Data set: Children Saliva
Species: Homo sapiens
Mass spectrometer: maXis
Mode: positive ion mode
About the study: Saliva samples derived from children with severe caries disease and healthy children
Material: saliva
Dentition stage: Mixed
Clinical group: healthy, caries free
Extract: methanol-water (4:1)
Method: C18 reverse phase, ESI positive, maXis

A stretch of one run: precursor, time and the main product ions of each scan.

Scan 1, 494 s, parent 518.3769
{"masses": [473.316, 361.189, 417.255, 249.064, 518.373, 474.318, 305.129, 362.193, 418.258, 306.129, 250.068, 475.317, 363.197, 80.048, 423.325, 419.252, 443.170, 201.019, 415.048], "heights": [100, 88, 59, 29, 28, 26, 22, 15, 10, 10, 5, 4, 3, 2, 2, 2, 2, 2, 2]}

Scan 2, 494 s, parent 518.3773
{"masses": [473.319, 361.192, 518.377, 417.252, 249.066, 305.133, 474.325, 418.262, 362.194, 475.329, 250.073, 443.178, 473.227, 499.240, 425.370, 479.270, 444.185, 516.336, 344.981, 427.145, 475.381, 358.836, 289.179, 470.913, 473.425, 309.128], "heights": [100, 61, 37, 37, 32, 26, 23, 16, 13, 7, 6, 5, 3, 3, 3, 3, 3, 3, 3, 2, 2, 2, 2, 2, 2, 2]}

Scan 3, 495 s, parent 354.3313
{"masses": [331.300, 99.050, 185.154, 259.189, 259.251, 154.105, 103.059, 312.315, 332.321, 237.263, 177.088, 313.332, 299.269, 123.114, 147.091, 313.297, 166.163, 311.326, 338.347, 315.287, 177.029, 331.837, 233.223, 310.092, 214.169, 332.964, 347.189], "heights": [100, 66, 56, 56, 55, 51, 49, 49, 49, 46, 46, 46, 43, 41, 40, 40, 39, 39, 38, 36, 35, 35, 32, 27, 25, 12, 12]}

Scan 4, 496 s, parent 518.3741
{"masses": [515.332, 516.335, 361.193, 473.318, 417.258, 305.123, 250.071, 120.994, 349.160, 474.317, 277.152, 101.096, 433.218, 505.081, 362.201, 210.085, 500.231, 151.150, 236.054, 479.280, 289.184, 445.252, 403.237, 249.057, 463.359, 138.030, 329.197, 277.223], "heights": [100, 84, 43, 43, 17, 14, 12, 11, 10, 9, 8, 8, 7, 7, 7, 7, 7, 7, 7, 6, 6, 6, 6, 6, 6, 6, 5, 5]}

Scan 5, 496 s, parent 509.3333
{"masses": [509.328, 195.138, 507.391, 491.047, 219.140, 307.152, 367.327, 163.077, 237.254, 265.123, 420.991, 491.362, 401.992, 386.952, 177.070, 471.350, 476.344, 403.992, 225.180, 285.215, 468.325, 239.071, 404.966, 469.283, 506.325, 420.057, 475.337, 341.151], "heights": [100, 32, 28, 21, 19, 18, 17, 16, 14, 14, 14, 14, 13, 12, 12, 12, 12, 12, 11, 11, 11, 11, 11, 11, 11, 10, 10, 10]}

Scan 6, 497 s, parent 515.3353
{"masses": [515.335, 347.179, 459.298, 291.115, 403.246, 347.143, 513.366, 235.049, 473.321, 495.390, 349.169, 355.003, 329.171, 277.139, 348.162, 305.140, 445.415, 207.214, 255.126, 496.364, 418.137, 311.163, 361.198, 497.374, 165.088, 329.137, 501.029, 477.457], "heights": [100, 12, 7, 7, 5, 5, 3, 3, 3, 3, 3, 3, 3, 3, 3, 3, 2, 2, 2, 2, 2, 2, 2, 2, 2, 2, 2, 2]}

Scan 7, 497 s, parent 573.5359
{"masses": [573.535, 571.396, 500.444, 571.510, 501.453, 101.073, 434.402, 123.117, 173.157, 570.273, 368.086, 115.112, 140.905, 117.093, 225.170, 193.195, 503.458, 276.033, 247.247, 514.798, 99.115, 167.009, 472.460, 448.312, 571.298, 163.074, 210.152, 260.057], "heights": [100, 23, 16, 7, 7, 5, 5, 4, 4, 3, 3, 3, 3, 3, 3, 2, 2, 2, 2, 2, 2, 2, 2, 2, 2, 2, 2, 2]}

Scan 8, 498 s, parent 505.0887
{"masses": [489.056, 235.057, 347.181, 502.368, 195.130, 459.305, 464.015, 491.047, 490.041, 266.215, 344.974, 420.352, 402.983, 403.237, 349.311, 404.264, 390.358, 246.058, 437.286, 464.314, 503.359, 216.179, 367.312, 459.353, 121.001, 386.958, 271.187, 403.978], "heights": [100, 95, 81, 75, 69, 69, 66, 66, 61, 60, 56, 55, 53, 53, 51, 49, 48, 47, 46, 46, 45, 44, 42, 42, 42, 42, 40, 40]}

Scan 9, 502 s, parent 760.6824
{"masses": [423.346, 338.341, 195.137, 255.159, 424.346, 760.678, 256.164, 339.346, 193.157, 196.142, 237.141, 565.341, 199.096, 425.358, 195.168, 340.346, 303.302, 426.342, 125.086, 111.081, 337.110, 97.098, 177.119, 184.070, 257.129, 499.231, 181.084, 434.297], "heights": [100, 77, 64, 57, 39, 14, 14, 12, 9, 9, 7, 6, 5, 5, 4, 4, 4, 4, 4, 4, 3, 3, 3, 3, 3, 3, 3, 3]}

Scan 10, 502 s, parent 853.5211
{"masses": [431.178, 432.181, 445.331, 415.161, 435.352, 816.591, 423.314, 685.459, 431.283, 433.331, 305.156, 449.288, 851.667, 312.989, 183.953, 428.356, 431.324, 434.362, 715.438, 850.445, 477.371, 283.148, 401.216, 427.313, 430.093, 434.187, 811.508, 339.085], "heights": [100, 37, 17, 11, 9, 9, 8, 8, 7, 7, 7, 6, 6, 6, 6, 6, 6, 5, 5, 5, 5, 5, 5, 5, 5, 5, 5, 4]}

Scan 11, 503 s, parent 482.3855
{"masses": [423.347, 195.139, 255.156, 424.354, 196.145, 407.347, 479.381, 193.156, 257.163, 175.151, 425.356, 241.190, 211.133, 444.354, 445.340, 231.047, 167.144, 256.225, 256.166, 249.176, 237.164, 287.253, 425.245, 191.181, 315.162, 170.094, 463.420, 255.223], "heights": [100, 92, 61, 21, 13, 11, 11, 9, 9, 8, 8, 8, 8, 8, 7, 7, 6, 6, 6, 6, 6, 6, 6, 6, 5, 5, 5, 5]}

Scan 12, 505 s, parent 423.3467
{"masses": [195.136, 264.272, 193.159, 99.119, 407.358, 255.222, 237.162, 99.043, 347.329, 185.043, 365.351, 243.176, 161.126, 405.385, 223.133, 351.255, 381.331, 181.125, 377.333, 255.153, 363.311, 357.359, 405.350, 383.269, 394.261, 137.095, 111.117, 341.311], "heights": [100, 60, 56, 44, 43, 41, 41, 39, 39, 37, 37, 36, 35, 35, 34, 33, 32, 31, 29, 29, 29, 28, 28, 28, 28, 27, 26, 26]}

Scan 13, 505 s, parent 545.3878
{"masses": [487.333, 375.205, 319.146, 488.337, 431.267, 263.084, 432.268, 376.215, 543.353, 489.302, 543.426, 489.328, 488.413, 527.372, 264.082, 320.147, 256.194, 443.283, 471.320, 273.167, 321.165, 117.064, 172.019, 298.105, 473.392, 269.157], "heights": [100, 42, 39, 38, 35, 21, 9, 6, 5, 4, 4, 3, 3, 3, 3, 3, 3, 3, 2, 2, 2, 2, 2, 2, 2, 2]}

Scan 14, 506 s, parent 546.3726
{"masses": [375.208, 487.333, 319.145, 263.082, 431.275, 488.339, 509.310, 376.209, 307.194, 489.346, 320.149, 241.216, 321.236, 433.221, 489.314, 432.274, 264.087, 123.118, 543.345, 488.399, 94.074, 108.060, 85.102, 113.132, 433.288, 544.371, 238.225, 196.094], "heights": [100, 80, 37, 35, 31, 29, 20, 17, 14, 7, 7, 7, 6, 6, 6, 6, 5, 5, 5, 4, 4, 4, 4, 4, 4, 4, 4, 4]}

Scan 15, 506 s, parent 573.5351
{"masses": [573.536, 571.400, 177.088, 500.446, 207.100, 283.149, 359.204, 541.407, 502.451, 329.201, 329.182, 457.290, 330.206, 253.139, 223.126, 465.354, 152.152, 571.519, 289.088, 571.309, 123.116, 458.295, 499.399, 208.136, 435.402, 501.431, 571.280, 503.454], "heights": [100, 28, 28, 25, 21, 11, 7, 7, 6, 6, 6, 5, 5, 4, 4, 4, 4, 4, 4, 4, 4, 4, 3, 3, 3, 3, 3, 3]}

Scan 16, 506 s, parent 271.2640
{"masses": [271.264, 103.077, 119.048, 122.102, 229.131, 172.130, 131.107, 111.114], "heights": [100, 18, 15, 14, 13, 12, 6, 6]}

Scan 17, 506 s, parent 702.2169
{"masses": [355.069, 371.099, 445.121, 223.062, 356.070, 429.089, 281.049, 299.060, 285.007, 430.087, 372.101, 359.029, 341.016, 297.078, 446.120, 225.045, 357.067, 300.064, 224.064, 342.016, 207.035, 373.103, 267.003, 447.111, 355.032, 520.145, 298.080, 431.083], "heights": [100, 91, 50, 33, 33, 32, 31, 31, 29, 27, 27, 25, 25, 24, 22, 19, 17, 17, 16, 16, 14, 14, 13, 12, 11, 10, 9, 8]}

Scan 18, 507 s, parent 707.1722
{"masses": [707.167, 373.100, 297.080, 447.116, 372.102, 374.097, 371.093, 446.121, 448.124, 298.084, 223.065, 705.484, 357.062, 224.066, 283.061, 356.068, 430.080, 358.068, 268.000, 343.014, 432.087, 209.029, 445.123, 703.221, 299.061, 569.379, 215.169, 284.069], "heights": [100, 8, 7, 7, 5, 4, 4, 4, 3, 3, 3, 3, 3, 3, 3, 2, 2, 2, 2, 2, 2, 2, 2, 2, 1, 1, 1, 1]}

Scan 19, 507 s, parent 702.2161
{"masses": [371.100, 355.069, 445.119, 429.086, 359.023, 341.017, 372.103, 299.058, 223.061, 356.067, 267.000, 297.078, 373.095, 342.019, 285.010, 446.121, 447.123, 357.064, 281.049, 225.048, 430.097, 224.060, 282.054, 371.155, 268.991, 207.033, 298.086, 300.062], "heights": [100, 84, 47, 41, 40, 35, 34, 31, 31, 29, 26, 25, 18, 18, 18, 17, 17, 17, 15, 15, 14, 11, 10, 10, 9, 8, 8, 7]}

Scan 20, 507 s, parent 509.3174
{"masses": [509.319, 401.219, 271.103, 101.073, 315.167, 143.107, 419.361, 128.073, 381.317, 237.143, 157.130, 123.118, 490.445, 434.238, 189.149, 424.828, 343.189, 506.352, 507.424, 451.094, 309.164, 393.378, 339.920, 80.946, 255.173, 102.976, 493.300, 165.170], "heights": [100, 26, 21, 18, 17, 17, 14, 14, 14, 14, 14, 13, 13, 13, 13, 12, 12, 12, 11, 10, 10, 10, 9, 9, 9, 9, 9, 9]}

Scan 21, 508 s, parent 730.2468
{"masses": [431.088, 101.063, 727.457, 544.228, 196.148, 161.113, 161.142, 416.334, 587.544, 163.111, 179.144, 117.089, 565.187, 244.181, 461.401, 249.102, 175.135, 99.079, 372.051, 711.592, 169.197, 463.143, 498.133, 567.293, 658.355, 430.280, 448.747, 219.176], "heights": [100, 91, 91, 88, 82, 78, 77, 72, 72, 71, 71, 70, 70, 69, 67, 65, 63, 61, 61, 61, 61, 59, 57, 55, 52, 51, 51, 50]}

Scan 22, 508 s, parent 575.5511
{"masses": [573.534, 575.552, 535.330, 177.086, 123.117, 283.148, 500.439, 253.143, 207.101, 501.443, 457.292, 541.416, 465.346, 536.323, 535.381, 178.087, 329.192, 573.367, 514.359, 502.466, 195.004, 503.468, 359.203, 377.212, 239.203, 165.170, 513.349, 102.075], "heights": [100, 67, 37, 32, 24, 23, 21, 21, 19, 14, 13, 12, 11, 11, 10, 9, 9, 8, 8, 6, 6, 6, 6, 6, 6, 6, 5, 5]}

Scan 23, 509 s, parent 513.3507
{"masses": [513.352, 511.406, 345.159, 301.156, 193.161, 511.354, 211.167, 341.308, 494.350, 471.407, 484.404, 289.101, 242.011, 108.018, 120.998, 453.375, 355.123, 457.275, 225.038, 283.144, 192.185, 458.283, 496.390, 79.021, 401.224, 465.210, 279.024, 258.971], "heights": [100, 75, 72, 63, 46, 40, 33, 31, 30, 30, 28, 26, 26, 25, 25, 23, 22, 22, 21, 21, 20, 20, 20, 19, 18, 18, 18, 17]}

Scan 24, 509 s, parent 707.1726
{"masses": [707.168, 691.615, 373.101, 372.103, 255.119, 157.123, 665.213, 705.485, 437.298, 124.087, 359.032, 357.077, 525.312, 184.074, 367.318, 286.017, 433.090, 239.136, 282.115, 395.212, 234.225, 267.998, 445.133, 586.445, 215.146, 522.154, 441.178, 103.038], "heights": [100, 18, 18, 17, 17, 16, 16, 15, 15, 15, 14, 14, 14, 13, 12, 12, 12, 12, 12, 11, 11, 11, 11, 11, 10, 10, 10, 10]}

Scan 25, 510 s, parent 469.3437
{"masses": [469.344, 301.155, 245.094, 302.158, 246.096, 283.142, 245.140, 371.360, 139.147, 219.172, 195.180, 161.133, 341.280, 467.341, 156.071, 182.160, 183.099, 255.175, 285.102, 410.326, 244.216, 181.071, 449.469, 227.081, 303.202], "heights": [100, 56, 9, 5, 3, 3, 2, 2, 2, 2, 2, 1, 1, 1, 1, 1, 1, 1, 1, 1, 1, 1, 1, 1, 1]}

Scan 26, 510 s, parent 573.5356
{"masses": [573.533, 500.440, 502.458, 503.463, 283.144, 501.443, 177.090, 230.141, 435.401, 558.454, 553.437, 253.146, 124.117, 461.248, 209.128, 347.289, 123.115, 321.292, 124.088, 95.083, 571.507, 496.395, 96.091, 434.399, 457.295, 278.982, 451.323, 311.164], "heights": [100, 27, 12, 8, 7, 7, 7, 7, 6, 6, 6, 6, 6, 5, 5, 5, 5, 5, 5, 5, 4, 4, 4, 4, 4, 4, 4, 4]}

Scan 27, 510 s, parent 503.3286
{"masses": [503.329, 447.266, 363.171, 251.049, 392.216, 391.210, 501.346, 379.372, 97.099, 99.084, 501.422, 218.127, 391.157, 463.339, 240.249, 253.051, 335.157, 250.166, 441.305, 290.143, 449.277, 307.112, 308.112, 197.149, 277.071, 197.036, 264.903, 311.915], "heights": [100, 80, 55, 42, 26, 25, 24, 22, 20, 19, 19, 19, 18, 18, 18, 16, 16, 16, 15, 15, 15, 15, 14, 14, 14, 13, 13, 13]}

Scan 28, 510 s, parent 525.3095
{"masses": [525.302, 214.066, 509.421, 255.225, 523.390, 144.027, 479.391, 295.136, 268.263, 497.262, 467.984, 237.219, 339.196, 318.325, 483.388, 244.960, 417.364, 522.613, 369.313, 483.338, 523.340, 449.282, 507.475, 411.330, 481.304, 508.404, 329.178, 493.287], "heights": [100, 45, 42, 39, 34, 34, 33, 33, 30, 30, 29, 28, 26, 25, 24, 23, 22, 22, 21, 21, 20, 20, 20, 19, 19, 19, 19, 19]}

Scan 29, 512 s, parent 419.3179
{"masses": [417.370, 417.338, 149.024, 419.321, 113.058, 283.152, 164.151, 127.145, 113.134, 210.813, 253.249, 401.375, 193.049, 379.316, 215.053, 417.307, 113.098, 177.082, 261.252, 175.144, 109.103, 97.071, 376.944, 399.352, 191.140, 417.249, 85.097, 401.340], "heights": [100, 84, 80, 63, 58, 57, 54, 48, 41, 39, 39, 37, 36, 36, 36, 36, 34, 33, 32, 32, 32, 30, 29, 29, 28, 28, 27, 26]}

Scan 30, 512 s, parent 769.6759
{"masses": [769.680, 178.998, 164.985, 197.011, 210.991, 180.985, 213.006, 194.998, 196.980, 140.983, 214.987, 229.007, 236.147, 429.311, 661.440, 431.266, 101.059, 230.981, 479.219, 275.190, 101.071, 371.244, 646.456, 164.112, 225.144, 253.196, 436.243, 767.127], "heights": [100, 29, 20, 18, 15, 13, 11, 11, 10, 7, 6, 6, 6, 6, 6, 6, 6, 6, 6, 6, 5, 5, 5, 5, 5, 5, 5, 5]}
